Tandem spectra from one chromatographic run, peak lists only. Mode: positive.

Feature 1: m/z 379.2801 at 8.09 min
+++ (> 25 %): 377.3081 321.1575 318.8134 296.1024 216.1947 199.0979 140.0661

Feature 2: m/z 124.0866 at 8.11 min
+++ (> 25 %): 124.0883
++ (5–25 %): 124.4531 124.1134 124.0356

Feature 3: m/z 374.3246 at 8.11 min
+++ (> 25 %): 213.1891
++ (5–25 %): 372.2801 356.8132 318.2087 306.9076 252.0670 244.1406 234.1659 214.1906 208.9158 151.1125

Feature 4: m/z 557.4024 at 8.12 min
+++ (> 25 %): 557.4058
++ (5–25 %): 521.5135 497.3776 475.4144 452.4591 443.3429 376.2715 343.7721 280.2715 271.2338 223.0856 215.1269 195.1162 174.1741

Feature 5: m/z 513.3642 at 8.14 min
+++ (> 25 %): 339.2307 233.1797 231.1949 217.1206 175.1317 174.1547 173.1545 117.0913 115.1119 81.0300
++ (5–25 %): 369.2619 289.2379 116.1217 99.0980

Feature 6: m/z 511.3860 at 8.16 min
+++ (> 25 %): 233.1752 175.1339 173.1542 117.0910 116.1154 115.1122 81.0282
++ (5–25 %): 429.2867 297.2219 243.1769 232.1970 231.1938 174.1577 157.1273

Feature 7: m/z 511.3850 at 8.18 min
+++ (> 25 %): 233.1754 231.1942 175.1334 173.1534 117.0905 115.1116
++ (5–25 %): 465.3537 428.3139 407.3001 371.2477 249.2052 243.1782 214.1536 81.0311

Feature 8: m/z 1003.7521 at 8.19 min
+++ (> 25 %): 1003.7437 231.1950 174.1564 173.1530
++ (5–25 %): 682.7790 599.4370 426.3214 405.3210 396.4286 289.2370 249.2061 232.1965 116.1104 115.1089

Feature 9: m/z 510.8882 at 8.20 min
+++ (> 25 %): 249.2107 233.1752 189.1468 175.1321 173.1520 117.0912 115.1120
++ (5–25 %): 494.4731 307.2544 252.1873 251.1795 174.1595 118.0916 101.0919

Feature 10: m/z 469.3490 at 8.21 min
+++ (> 25 %): 469.3517
++ (5–25 %): 467.5383 467.4887 467.3553 467.3165 449.3934 402.2232 382.3688 240.1586 224.1638 197.1103 181.0023
+ (≤ 5 %): 369.2739 184.8864

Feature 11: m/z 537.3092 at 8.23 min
+++ (> 25 %): 537.3082 284.2924 282.1383 263.2127 101.0704 89.0592
++ (5–25 %): 535.4359 535.3686 299.2733 282.2755 262.2379 254.2788 117.0593 90.0221

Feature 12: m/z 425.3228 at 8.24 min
+++ (> 25 %): 425.3235
++ (5–25 %): 423.3243 409.3474 408.3770 397.2102 392.6589 369.3272 365.1864 355.2123 324.3267 217.1969 195.1217 191.0677 121.1012

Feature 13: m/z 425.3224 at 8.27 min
+++ (> 25 %): 425.3239
++ (5–25 %): 333.1620 284.8138 262.8669 256.1302 255.1209 244.8410 228.8752 203.1814 198.1376 183.0683 171.0006 162.1342 145.0998

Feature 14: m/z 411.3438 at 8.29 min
+++ (> 25 %): 411.3461 396.4231
++ (5–25 %): 409.2873 409.2591 397.4288 396.4765 394.3975 393.3619 378.4148 378.3567 366.4120 352.3770 205.0166 163.1680

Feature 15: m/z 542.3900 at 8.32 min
+++ (> 25 %): 233.1754 231.1973 214.1547 191.1662 175.1326 173.1547 117.0915 115.1126 81.0305
++ (5–25 %): 369.2624 349.2592 307.2606 291.2234 174.1631

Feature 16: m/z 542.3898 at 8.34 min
+++ (> 25 %): 233.1762 231.1946 214.1569 175.1340 173.1531 117.0918 115.1112 81.0321
++ (5–25 %): 369.2604 347.2816 249.2060 174.1582 118.0967 101.0960

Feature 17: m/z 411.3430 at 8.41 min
+++ (> 25 %): 411.3444 396.4197 171.1229 109.0999 95.0891
++ (5–25 %): 397.3011 382.4265 364.4025 177.1194 173.1504 131.0726 115.1067 97.0987 83.0449

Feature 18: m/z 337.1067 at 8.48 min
+++ (> 25 %): 337.1053 335.2230 174.1585
++ (5–25 %): 335.3178 335.2850 335.1829 148.9320

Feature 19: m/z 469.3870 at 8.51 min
+++ (> 25 %): 469.3856
++ (5–25 %): 467.5272 467.3669 332.2951 328.2152 326.2699 302.7976 81.0714 80.9460
+ (≤ 5 %): 466.3954 433.4400 427.3214 404.4266 162.0278

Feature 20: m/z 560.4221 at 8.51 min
+++ (> 25 %): 558.4425 483.3456 309.2285 291.2113 215.1385 175.1338 173.1525 117.1147 117.0913 115.1138 81.0697
++ (5–25 %): 420.2945 367.2749 157.0849

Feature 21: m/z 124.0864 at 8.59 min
+++ (> 25 %): 124.0875
++ (5–25 %): 97.6069

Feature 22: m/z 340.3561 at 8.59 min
+++ (> 25 %): 340.3562
++ (5–25 %): 338.1093 325.2563 299.1493 295.0747 192.0462
+ (≤ 5 %): 240.2325

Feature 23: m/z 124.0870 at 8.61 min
+++ (> 25 %): 124.0876
++ (5–25 %): 124.1156 124.0544 123.9715

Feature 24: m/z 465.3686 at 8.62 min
+++ (> 25 %): 465.3719 463.3539
++ (5–25 %): 463.4626 463.1797 449.3847 447.4280 383.3116 381.2712 322.1177 300.8222 284.8106 240.2294 212.2478 107.0443

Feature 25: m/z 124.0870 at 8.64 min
+++ (> 25 %): 124.0872
++ (5–25 %): 124.1576 124.1421 124.0363 123.9624 123.0938 123.0660

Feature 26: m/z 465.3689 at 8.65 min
+++ (> 25 %): 465.3720
++ (5–25 %): 463.3413 398.2384 358.6847 350.8043 323.3551 323.2191 323.1260 313.3142 297.8174 242.2830 184.8996 159.1029 151.1098

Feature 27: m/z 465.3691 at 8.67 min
+++ (> 25 %): 465.3695
++ (5–25 %): 463.3456 463.2176 350.1779 349.3288 346.2759 308.7240 291.8811 284.8203 252.2722 165.1631 122.1047 115.1152 111.1165

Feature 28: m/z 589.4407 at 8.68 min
+++ (> 25 %): 587.5469 233.1781 232.1822 175.1331 173.1566 117.0882 115.1108
++ (5–25 %): 327.2162 293.2436 292.1942 231.1992 175.1003 135.1160 135.0998

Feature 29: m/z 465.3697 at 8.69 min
+++ (> 25 %): 465.3697
++ (5–25 %): 463.3506 368.3593 353.7760 341.3097 298.1303 281.2455 275.1637 237.0359 227.1970 226.9509

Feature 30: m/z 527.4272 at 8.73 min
+++ (> 25 %): 527.4255
++ (5–25 %): 524.6141
+ (≤ 5 %): 524.8353 509.4760 487.3410 313.1869 299.3517 286.2706 268.2697 240.2719 184.8960 162.8878 141.1589 125.0778

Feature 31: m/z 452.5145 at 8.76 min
+++ (> 25 %): 452.5158
++ (5–25 %): 450.7778 450.3635 379.3324 347.3696 248.0105 234.9339 231.0582

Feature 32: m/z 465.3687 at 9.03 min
+++ (> 25 %): 465.3654 458.2950
++ (5–25 %): 462.2023 459.2827 449.3460 421.3111 406.9571 308.1119 268.3059 264.0627 254.8503 226.9508 149.0945 90.9768

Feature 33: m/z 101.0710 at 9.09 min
+++ (> 25 %): 101.0717
+ (≤ 5 %): 82.5684

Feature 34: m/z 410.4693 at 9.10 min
+++ (> 25 %): 410.4728
++ (5–25 %): 394.3972 391.1254 282.7909 273.2711 259.2600 255.0955 216.9240 210.0918 190.8998 189.0114 187.1488 175.1532 95.0873

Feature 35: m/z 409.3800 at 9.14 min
+++ (> 25 %): 409.3856 393.3460 344.8142 242.2871 206.2017 203.1872 201.1644 175.1532 149.1353 123.1237 119.0848 107.0855 105.0707 95.0873

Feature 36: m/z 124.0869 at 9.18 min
+++ (> 25 %): 124.0877
++ (5–25 %): 124.1223 123.9803 123.0898

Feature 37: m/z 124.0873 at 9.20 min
+++ (> 25 %): 124.0871
++ (5–25 %): 107.0626

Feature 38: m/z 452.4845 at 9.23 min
+++ (> 25 %): 452.4842
++ (5–25 %): 450.4905 449.4513 448.8056 410.2417 398.1507 362.8414 303.3275 228.2397 200.1953 90.9672
+ (≤ 5 %): 448.4681 216.8767

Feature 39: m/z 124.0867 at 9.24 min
+++ (> 25 %): 124.0872
++ (5–25 %): 120.4139

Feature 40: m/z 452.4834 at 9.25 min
+++ (> 25 %): 452.4819
++ (5–25 %): 450.4525 438.5038 410.9761 346.8281 315.1851 291.3096 286.9819 284.2893 229.2395 228.1945 200.1961 187.0286 161.9945

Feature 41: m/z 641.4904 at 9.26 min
+++ (> 25 %): 641.4937
++ (5–25 %): 622.5293 572.3760 495.9342 479.3861 393.8786 381.2938 328.3409 290.2738 273.2113 233.0727 202.0784 191.0701 173.1503

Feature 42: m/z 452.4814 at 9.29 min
+++ (> 25 %): 452.4814
++ (5–25 %): 450.4225 340.3568 318.3001 301.0631 297.3153 280.9378 256.2528 228.2755 228.2311 216.9029 200.2000 110.0963
+ (≤ 5 %): 330.2197

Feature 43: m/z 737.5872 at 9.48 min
+++ (> 25 %): 737.5856
++ (5–25 %): 735.8001 735.5085 735.4733 734.5096 695.2234 661.4296 616.5034 576.4850 525.3300 508.0250 409.2819 310.2790 115.1118

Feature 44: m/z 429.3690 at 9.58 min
+++ (> 25 %): 429.3665 165.0884
++ (5–25 %): 427.3739 427.3327 427.2669 411.3474 410.4392 336.3275 303.2233 292.2279 248.1642 206.1239 177.0953 173.0978

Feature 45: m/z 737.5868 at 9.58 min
+++ (> 25 %): 737.5882 269.2852 233.1739 231.1944 173.1521 133.0887 117.0898 115.1118
++ (5–25 %): 668.5374 483.3531 349.2242 323.2366 281.2418 214.1198

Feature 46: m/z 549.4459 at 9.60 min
+++ (> 25 %): 549.4503 547.4374
++ (5–25 %): 546.5860 546.3876 537.9992 529.4922 528.4984 435.2528 310.2863 298.3465 278.2841 269.2493 263.1507 251.2546

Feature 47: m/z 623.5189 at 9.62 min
+++ (> 25 %): 623.5192
++ (5–25 %): 621.5066 621.4390 613.7335 602.4289 540.0292 458.3571 389.2485 370.2496 267.1296 248.9682 242.2148 227.1369 93.0725

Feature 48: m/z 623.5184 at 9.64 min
+++ (> 25 %): 623.5221
++ (5–25 %): 621.5179 621.4874 621.2933 620.5425 620.4875 587.6122 569.3018 302.2772 270.2402 173.1501 143.1057 137.1349 125.0778

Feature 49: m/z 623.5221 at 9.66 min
+++ (> 25 %): 623.5188
++ (5–25 %): 621.4153 620.6340 612.4406 580.9786 557.0709 524.2076 435.3230 281.1381 256.2315 232.9447 228.1972 127.0791 101.0941

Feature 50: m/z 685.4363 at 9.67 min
+++ (> 25 %): 685.4331
++ (5–25 %): 683.5358 682.5742 679.4489 670.4589 621.4132 531.3538 506.9886 281.2444 241.1432 195.1017 193.1317 173.1515 115.0787

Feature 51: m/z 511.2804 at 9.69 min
+++ (> 25 %): 227.2025 162.1362 142.9385 117.0891
++ (5–25 %): 343.3354 310.3105 284.2990 281.3065 271.2361 244.0930 228.2182 160.9412 144.9350 97.0604

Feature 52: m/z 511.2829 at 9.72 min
+++ (> 25 %): 142.9382
++ (5–25 %): 509.4106 509.3047 508.5545 471.3224 469.3725 450.5066 369.3412 200.9811 169.0939 160.9743 160.9467 143.9430 142.9117

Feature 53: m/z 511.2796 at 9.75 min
+++ (> 25 %): 142.9375
++ (5–25 %): 511.2856 509.5843 508.5723 508.5364 493.3731 469.3572 329.2538 210.1487 189.0025 177.1109 160.9440 142.9674 133.0816

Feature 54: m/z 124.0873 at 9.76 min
+++ (> 25 %): 124.0880
++ (5–25 %): 124.0310 123.9643 123.0992

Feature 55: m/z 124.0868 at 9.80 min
+++ (> 25 %): 124.0875
++ (5–25 %): 124.0352 123.0924
+ (≤ 5 %): 123.3618

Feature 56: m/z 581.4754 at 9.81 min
+++ (> 25 %): 581.4758 579.4932 164.9211
++ (5–25 %): 579.3468 578.5166 564.5306 562.3987 513.4396 231.1909 210.9294 166.9254 163.0476 142.9387 95.0907

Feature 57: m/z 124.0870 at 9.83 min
+++ (> 25 %): 124.0862 123.0895
++ (5–25 %): 124.1261 124.1083 124.0351 124.0174 123.9642

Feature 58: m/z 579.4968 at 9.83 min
+++ (> 25 %): 579.4916 164.9193
++ (5–25 %): 511.2879 467.2966 329.2462 293.2152 280.2967 249.2030 231.1938 214.1542 210.9253 199.1686 164.8887 142.9387

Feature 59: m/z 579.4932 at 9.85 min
+++ (> 25 %): 579.4909 210.9244 164.9195
++ (5–25 %): 577.4799 559.5494 558.9467 385.2771 269.2485 268.2984 253.2527 204.0869 199.1667 173.1576 142.9377

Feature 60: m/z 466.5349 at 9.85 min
+++ (> 25 %): 466.5340
++ (5–25 %): 464.5111 424.4473 421.3340 409.2366 300.9794 183.2049 173.1549 115.9667 115.1083
+ (≤ 5 %): 462.1021 254.8779

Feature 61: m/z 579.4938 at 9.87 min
+++ (> 25 %): 579.4925 164.9191
++ (5–25 %): 576.5695 565.5432 530.8706 445.3217 369.3405 243.9529 228.9403 182.9314 175.0389 173.1523 166.9150 89.0492

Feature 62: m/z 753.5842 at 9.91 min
+++ (> 25 %): 753.5809 751.6018
++ (5–25 %): 750.7556 718.4905 671.9843 609.9427 603.4042 590.0653 357.1873 272.1579 216.9257 121.1049 117.0931 115.1104

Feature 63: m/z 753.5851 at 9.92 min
+++ (> 25 %): 753.5812 751.6047
++ (5–25 %): 750.8926 750.6688 750.0524 749.6225 699.4860 693.5637 550.0229 369.2565 360.2465 352.8088 216.1698 115.1019

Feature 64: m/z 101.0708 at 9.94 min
+++ (> 25 %): 101.0705
++ (5–25 %): 87.8041

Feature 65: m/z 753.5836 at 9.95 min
+++ (> 25 %): 753.5800 693.1821 226.9508
++ (5–25 %): 751.9912 751.6043 751.4998 751.1559 651.7848 563.3491 491.4335 322.7030 320.8704 242.2856 231.1942

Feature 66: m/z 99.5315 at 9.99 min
+++ (> 25 %): 97.0285 97.0099 88.0237 88.0057 87.0019 79.0173 78.9974
++ (5–25 %): 98.0083 85.9332 74.9391

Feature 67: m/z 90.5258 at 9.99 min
+++ (> 25 %): 88.0506 88.0229
++ (5–25 %): 88.0693 79.0207

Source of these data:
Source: Homo sapiens
MS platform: maXis
Time: Week 7
Method: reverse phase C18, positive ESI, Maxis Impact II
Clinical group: healthy
Material: skin swab, armpit
Project: Lululemon clothes study
Tags: clothes, beauty
